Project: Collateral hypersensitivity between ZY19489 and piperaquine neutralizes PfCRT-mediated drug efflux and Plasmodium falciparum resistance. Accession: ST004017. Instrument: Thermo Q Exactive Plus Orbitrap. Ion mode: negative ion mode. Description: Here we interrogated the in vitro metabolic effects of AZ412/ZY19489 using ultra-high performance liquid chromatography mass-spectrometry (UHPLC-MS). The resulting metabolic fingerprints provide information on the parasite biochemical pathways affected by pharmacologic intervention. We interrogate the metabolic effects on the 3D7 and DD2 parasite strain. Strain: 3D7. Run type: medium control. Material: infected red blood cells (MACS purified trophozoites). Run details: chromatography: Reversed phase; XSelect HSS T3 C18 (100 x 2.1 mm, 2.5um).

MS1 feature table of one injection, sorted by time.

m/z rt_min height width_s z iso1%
114.056 7.91 4.1e5 43 - -
221.952 7.92 6.8e4 3 - -
127.829 7.93 2.8e5 3 - -
105.020 7.93 2.3e5 18 - -
118.051 7.94 1.6e5 35 - -
112.938 7.94 7.7e4 4 - -
121.030 7.95 3.6e5 7 - -
400.947 7.95 3.0e5 3 - -
185.994 7.95 2.9e5 7 - -
131.043 7.95 2.3e5 5 - -
200.969 7.95 1.3e5 4 - -
187.991 7.95 8.5e4 24 - -
257.928 7.95 8.0e4 5 - -
168.013 7.95 7.3e4 7 - -
133.014 7.95 6.3e4 3 - -
136.007 7.95 6.3e4 6 - -
119.035 7.96 3.1e5 8 - -
165.009 7.96 1.3e5 4 - -
197.023 7.96 8.8e4 12 - -
137.024 7.96 7.2e4 7 - -
127.829 7.97 5.1e5 3 - -
158.082 7.97 2.9e5 7 - -
102.020 7.97 2.3e5 13 - -
158.046 7.97 2.2e5 7 - -
161.046 7.97 8.6e4 39 - -
94.981 7.98 3.2e5 4 - -
128.243 7.98 2.6e5 5 - -
98.025 7.98 1.8e5 8 - -
151.026 7.98 6.6e4 13 - -
110.025 7.98 5.7e4 7 - -
126.020 7.99 5.3e5 5 - -
144.067 7.99 3.9e5 29 - -
226.013 7.99 3.5e5 8 - -
111.020 7.99 2.7e5 22 - -
142.051 7.99 2.5e5 32 - -
146.046 7.99 2.1e5 5 - -
88.004 7.99 1.1e5 16 - -
180.007 7.99 7.7e4 4 - -
102.056 7.99 6.9e4 4 - -
112.041 7.99 6.2e4 43 - -
104.036 8.00 6.5e4 19 - -
122.025 8.00 6.4e4 9 - -
242.008 8.00 5.9e4 4 - -
139.015 8.01 6.1e5 5 1 7
255.099 8.01 6.4e4 8 - -
98.025 8.02 6.4e4 32 - -
111.020 8.05 2.2e5 51 - -
119.035 8.07 1.7e5 53 - -
195.811 8.08 5.5e5 10 1 2
88.040 8.08 1.9e5 35 - -
194.947 8.08 1.7e5 25 - -
137.969 8.08 1.3e5 7 - -
135.895 8.09 6.3e4 21 - -
135.031 8.10 1.0e5 21 - -
112.052 8.12 1.1e5 90 - -
156.926 8.12 9.3e4 24 - -
94.925 8.14 1.2e5 29 - -
149.047 8.14 7.3e4 17 - -
149.061 8.15 1.1e5 90 - -
148.044 8.16 1.7e5 39 - -
216.929 8.16 7.2e4 25 - -
114.020 8.16 5.6e4 93 - -
154.929 8.17 2.8e5 28 - -
134.047 8.17 2.8e5 21 1 12
92.928 8.17 1.8e5 28 - -
216.093 8.17 7.5e4 23 - -
210.039 8.17 7.2e4 30 - -
105.020 8.18 7.8e4 41 - -
181.072 8.18 7.0e4 59 - -
101.025 8.21 8.6e4 108 - -
272.156 8.29 1.1e5 25 - -
274.153 8.30 6.9e4 25 - -
118.970 8.30 5.5e4 60 - -
281.249 8.31 9.6e4 370 - -
209.059 8.31 7.7e4 61 - -
283.265 8.32 1.5e5 442 - -
116.973 8.35 1.6e5 62 - -
357.157 8.36 1.0e5 63 - -
149.047 8.36 6.3e4 36 - -
139.998 8.36 5.8e4 55 - -
87.045 8.37 6.0e4 6 - -
264.138 8.40 1.2e5 60 - -
171.103 8.46 5.3e5 79 1 11
155.072 8.46 4.6e5 89 - -
134.047 8.46 2.2e5 44 - -
183.103 8.47 6.2e4 87 - -
135.031 8.48 7.0e4 7 - -
114.896 8.49 1.8e5 8 - -
116.894 8.49 1.6e5 9 - -
287.997 8.50 6.8e4 6 - -
178.894 8.50 6.1e4 8 - -
118.891 8.50 5.6e4 8 - -
289.995 8.51 1.4e5 6 - -
291.993 8.51 6.3e4 6 - -
176.896 8.51 5.7e4 8 - -
136.878 8.51 5.6e4 8 - -
239.060 8.55 5.7e4 6 - -
155.108 8.58 1.3e5 89 - -
153.016 8.59 2.6e5 51 - -
152.019 8.61 2.0e5 51 - -
155.011 8.61 6.0e4 57 - -
159.030 8.65 1.5e5 8 - -
255.234 8.66 5.4e5 448 1 18
176.037 8.66 1.4e5 57 - -
194.096 8.66 1.4e5 56 - -
175.042 8.66 9.3e4 50 - -
150.056 8.67 8.2e4 65 - -
138.020 8.70 2.1e5 8 1 7
115.077 8.70 1.2e5 90 - -
178.973 8.70 6.8e4 49 - -
116.929 8.71 9.5e4 64 - -
140.109 8.72 6.8e4 315 - -
127.002 8.73 2.4e5 50 - -
272.188 8.73 1.2e5 448 - -
199.134 8.73 6.8e4 90 - -
213.150 8.73 6.3e4 425 - -
217.003 8.81 2.9e5 56 1 7
155.002 8.81 2.8e5 59 - -
117.056 8.81 1.1e5 94 - -
112.986 8.81 1.0e5 61 - -
135.032 8.81 6.4e4 9 - -
174.114 8.82 5.6e4 87 - -
140.994 8.83 1.3e5 54 - -
209.005 8.83 5.6e4 44 - -
104.021 8.83 5.6e4 44 - -
157.087 8.84 5.5e5 90 - -
103.040 8.84 5.1e5 69 - -
135.045 8.84 4.1e5 90 - -
115.040 8.84 2.3e5 96 - -
141.092 8.85 3.7e5 90 - -
169.087 8.85 7.8e4 90 - -
185.119 8.85 7.6e4 89 - -
199.171 8.85 7.3e4 355 - -
227.202 8.86 1.5e5 447 - -
143.108 8.86 1.4e5 288 - -
151.023 8.86 9.1e4 50 - -
135.032 8.86 6.0e4 5 - -
159.030 8.87 7.1e4 9 - -
121.031 8.88 7.6e4 90 - -
223.020 8.90 1.2e5 45 - -
160.936 8.90 7.5e4 50 - -
158.127 8.94 5.5e4 93 - -
85.029 8.95 5.7e4 47 - -
105.017 9.00 1.1e5 42 - -
135.032 9.00 5.5e4 6 - -
157.124 9.05 5.2e5 106 - -
171.139 9.05 1.1e5 317 - -
202.988 9.05 8.2e4 46 - -
88.048 9.06 1.2e5 90 1 10
119.947 9.10 1.2e5 5 - -
181.948 9.10 6.6e4 5 - -
97.965 9.11 6.0e4 7 - -
143.992 9.12 3.0e5 19 1 3
161.914 9.22 1.5e5 12 - -
254.136 9.23 1.3e5 12 1 8
159.965 9.24 2.7e5 15 - -
225.927 9.24 1.9e5 13 - -
243.900 9.26 8.4e4 14 - -
89.024 9.30 4.3e5 7 - -
231.944 9.30 9.4e4 16 - -
134.047 9.33 1.6e5 26 - -
89.024 9.35 4.9e5 3 - -
97.965 9.35 5.8e4 13 - -
326.194 9.36 2.8e5 21 1 13
119.947 9.38 1.1e5 11 - -
212.166 9.41 8.2e4 356 - -
89.024 9.45 6.2e5 6 - -
100.041 9.45 8.8e4 75 - -
176.037 9.45 8.3e4 13 - -
152.019 9.46 6.9e4 17 - -
142.020 9.47 9.9e4 14 - -
112.986 9.47 9.8e4 12 - -
270.172 9.48 1.2e5 445 - -
194.096 9.50 8.3e4 71 - -
153.016 9.50 8.3e4 21 - -
116.973 9.50 8.1e4 11 - -
197.808 9.50 6.9e4 106 - -
130.088 9.77 6.1e5 5 - -
136.041 9.84 1.5e5 11 - -
157.124 9.86 3.1e5 3 - -
130.088 9.88 5.9e5 230 - -
157.124 10.00 3.4e5 15 - -
144.046 10.11 3.5e5 5 1 10
217.004 10.12 3.5e5 53 - -
214.182 10.17 4.2e5 29 - -
171.103 10.54 3.5e5 28 - -
214.182 10.55 5.7e5 24 - -
214.182 10.64 6.3e5 3 - -
157.124 10.65 3.7e5 323 - -
326.235 10.67 1.0e5 376 - -
217.004 10.69 4.5e5 31 - -
245.115 10.74 6.9e4 9 - -
260.024 10.79 8.2e4 7 - -
217.004 10.83 5.0e5 8 - -
241.218 10.83 6.5e4 360 - -
217.004 10.89 4.8e5 3 - -
153.031 10.89 1.1e5 7 - -
264.138 10.93 6.5e4 209 - -
217.004 10.95 4.7e5 3 - -
110.958 10.97 2.6e5 7 - -
299.007 10.97 6.2e4 128 - -
217.004 10.98 5.0e5 7 - -
145.992 10.98 6.8e4 7 - -
171.103 11.02 3.9e5 29 - -
217.004 11.10 4.8e5 7 - -
202.988 11.10 1.4e5 138 - -
171.103 11.11 4.0e5 15 - -
218.140 11.21 5.5e5 13 - -
196.843 11.27 1.5e5 8 - -
206.033 11.27 1.1e5 7 1 9
198.840 11.27 9.5e4 7 - -
126.905 11.28 9.6e4 7 - -
214.182 11.31 6.2e5 46 - -
322.188 11.37 7.2e4 288 - -
219.088 11.38 1.4e5 53 - -
153.031 11.38 1.0e5 7 - -
171.103 11.45 4.1e5 9 - -
157.087 11.46 4.3e5 115 - -
306.193 11.46 7.4e4 354 - -
219.088 11.56 2.0e5 11 - -
209.059 11.66 1.5e5 63 - -
219.088 11.67 2.2e5 21 - -
171.067 11.79 1.1e5 8 - -
274.203 11.87 1.3e5 447 - -
160.936 11.88 1.9e5 19 - -
116.929 11.88 1.0e5 17 - -
172.901 11.91 1.3e5 6 - -
174.899 11.91 1.2e5 6 - -
172.992 11.91 8.3e4 7 - -
165.039 12.01 5.7e4 13 - -
157.087 12.03 5.0e5 39 - -
254.081 12.03 3.8e5 7 1 10
300.107 12.03 7.0e4 7 - -
281.100 12.04 8.4e4 7 - -
126.953 12.08 4.4e5 7 - -
219.088 12.09 2.6e5 33 - -
262.130 12.12 5.6e4 29 - -
224.057 12.13 7.1e4 6 - -
157.087 12.22 5.0e5 3 - -
277.077 12.23 8.4e4 7 1 13
117.020 12.28 4.5e5 7 1 5
147.067 12.29 3.6e5 3 - -
175.025 12.29 7.1e4 6 - -
157.087 12.32 4.9e5 6 - -
147.067 12.33 6.0e5 5 1 7
232.120 12.39 2.1e5 156 1 11
157.087 12.40 5.3e5 7 - -
171.103 12.40 4.5e5 57 - -
153.016 12.40 1.2e5 129 - -
172.041 12.42 3.9e5 6 1 12
196.027 12.46 6.0e4 135 - -
152.020 12.48 8.3e4 152 - -
157.087 12.51 5.3e5 5 - -
171.103 12.51 4.6e5 3 - -
172.098 12.51 3.8e5 60 - -
210.151 12.51 2.5e5 10 1 14
177.077 12.51 1.5e5 33 - -
110.025 12.51 1.1e5 6 - -
157.087 12.54 5.1e5 3 - -
141.056 12.54 2.7e5 42 1 8
197.023 12.54 6.1e4 135 - -
235.073 12.62 1.2e5 7 1 10
246.172 12.65 1.9e5 218 1 15
344.282 12.65 1.0e5 9 1 20
289.214 12.65 6.4e4 61 - -
157.087 12.67 5.3e5 17 - -
112.004 12.67 9.8e4 5 - -
171.103 12.69 4.5e5 15 - -
172.098 12.69 4.0e5 21 - -
127.002 12.69 2.1e5 201 - -
223.021 12.69 1.3e5 191 - -
204.125 12.69 8.7e4 167 - -
251.052 12.71 5.5e4 30 - -
169.049 12.72 5.4e5 34 1 7
155.033 12.75 6.7e4 36 - -
245.035 12.76 2.0e5 22 1 9
200.166 12.76 1.1e5 55 - -
202.988 12.80 2.2e5 36 1 7
299.007 12.80 9.3e4 32 - -
147.047 12.80 6.4e4 127 - -
171.103 12.81 4.6e5 25 - -
154.015 12.82 6.5e4 7 - -
219.088 12.85 1.5e5 5 - -
150.024 12.92 8.0e4 127 - -
247.073 12.93 9.7e4 12 1 15
345.122 12.95 7.2e4 7 - -
157.087 12.98 5.5e5 19 - -
131.035 12.98 6.3e4 17 - -
187.062 13.15 1.2e5 11 1 8
219.088 13.20 1.6e5 20 - -
147.030 13.22 9.0e4 18 - -
217.109 13.22 5.9e4 101 - -
234.135 13.22 5.6e4 168 - -
345.122 13.23 8.8e4 7 1 16
174.957 13.25 3.8e5 22 - -
258.208 13.25 9.6e4 24 - -
238.086 13.25 7.7e4 21 - -
154.015 13.26 5.2e5 5 1 6
262.130 13.26 6.8e4 26 - -
235.073 13.28 6.0e5 7 1 13
199.109 13.28 1.9e5 8 1 11
219.088 13.30 1.5e5 13 - -
247.025 13.31 1.2e5 7 - -
246.029 13.31 8.4e4 7 - -
202.109 13.34 1.2e5 22 1 9
206.047 13.34 7.8e4 7 - -
174.957 13.35 4.8e5 6 - -
147.067 13.35 8.1e4 18 - -
300.100 13.37 2.0e5 6 1 17
157.087 13.39 5.8e5 18 - -
218.066 13.39 9.6e4 12 - -
112.041 13.40 7.4e4 13 - -
145.051 13.46 3.4e5 8 1 7
145.087 13.47 6.3e5 21 - -
160.026 13.47 3.1e5 8 1 6
219.088 13.48 1.4e5 12 - -
228.197 13.49 2.9e5 26 - -
117.056 13.49 2.0e5 28 1 5
174.041 13.49 5.6e4 7 - -
131.035 13.50 1.2e5 9 - -
171.067 13.50 8.8e4 14 - -
239.035 13.50 6.8e4 103 - -
150.056 13.50 5.6e4 100 - -
146.091 13.50 5.5e4 32 - -
270.089 13.51 1.2e5 6 1 15
226.099 13.51 1.0e5 6 1 12
194.031 13.54 1.1e5 107 1 10
157.087 13.56 5.8e5 11 - -
154.088 13.56 2.0e5 26 1 9
195.027 13.56 1.1e5 105 - -
220.027 13.56 9.9e4 97 - -
238.038 13.56 8.7e4 96 - -
221.024 13.56 7.9e4 99 - -
168.067 13.57 8.0e4 83 - -
244.156 13.58 7.5e4 66 - -
191.093 13.62 4.2e5 4 - -
129.020 13.68 3.4e5 8 1 6
112.986 13.68 1.8e5 14 - -
242.213 13.69 7.0e4 20 1 16
157.087 13.70 5.6e5 5 - -
161.046 13.70 1.8e5 8 1 7
306.046 13.72 5.8e4 67 - -
262.039 13.74 2.0e5 71 - -
261.042 13.74 1.3e5 69 - -
245.035 13.74 8.5e4 22 - -
151.023 13.75 9.7e4 143 - -
173.036 13.75 7.3e4 5 - -
263.035 13.77 1.4e5 72 - -
207.015 13.78 1.9e5 18 1 7
209.031 13.79 1.5e5 10 - -
179.020 13.82 2.2e5 7 - -
169.992 13.82 9.4e4 6 - -
161.082 13.83 3.0e5 12 1 8
130.051 13.83 8.1e4 14 - -
173.082 13.84 5.2e5 8 - -
230.177 13.84 2.6e5 252 - -
386.035 13.86 2.2e5 6 1 9
189.077 13.86 1.4e5 11 - -
143.072 13.87 3.7e5 62 - -
219.028 13.87 1.9e5 70 1 15
219.088 13.87 1.3e5 17 - -
151.020 13.87 1.0e5 130 - -
203.035 13.87 6.5e4 60 - -
218.032 13.88 2.2e5 70 - -
217.035 13.88 1.1e5 71 - -
299.235 13.88 6.9e4 18 - -
155.072 13.91 5.7e5 181 - -
232.156 13.91 3.4e5 21 1 12
149.010 13.92 4.1e5 7 1 4
196.939 13.93 4.9e5 15 - -
372.904 13.94 5.6e5 15 - -
256.961 13.94 1.7e5 9 - -
206.031 13.94 6.5e4 7 - -
441.048 13.95 3.8e5 5 1 13
162.041 13.95 1.1e5 6 - -
163.025 13.95 6.2e4 16 - -
268.133 13.96 1.7e5 8 1 16
147.030 13.96 1.4e5 6 - -
288.968 13.96 8.6e4 6 - -
209.059 13.96 7.9e4 9 - -
210.008 13.96 7.7e4 6 - -
287.971 13.96 7.4e4 6 - -
280.133 13.96 6.1e4 11 - -
195.993 13.97 6.2e5 3 1 5
548.868 13.97 4.9e5 13 - -
179.013 13.97 2.8e5 5 - -
223.004 13.97 2.6e5 5 - -
173.036 13.97 1.9e5 5 - -
115.052 13.97 1.4e5 5 - -
625.860 13.97 1.1e5 12 - -
238.999 13.97 9.8e4 5 - -
272.975 13.97 6.7e4 3 - -
224.003 13.97 6.4e4 5 - -
174.974 13.98 2.6e5 2 - -
274.883 13.98 2.2e5 11 - -
116.036 13.98 1.9e5 6 - -
388.869 13.98 1.5e5 14 - -
801.824 13.98 1.5e5 7 - -
174.894 13.98 1.3e5 2 - -
213.008 13.98 1.1e5 6 - -
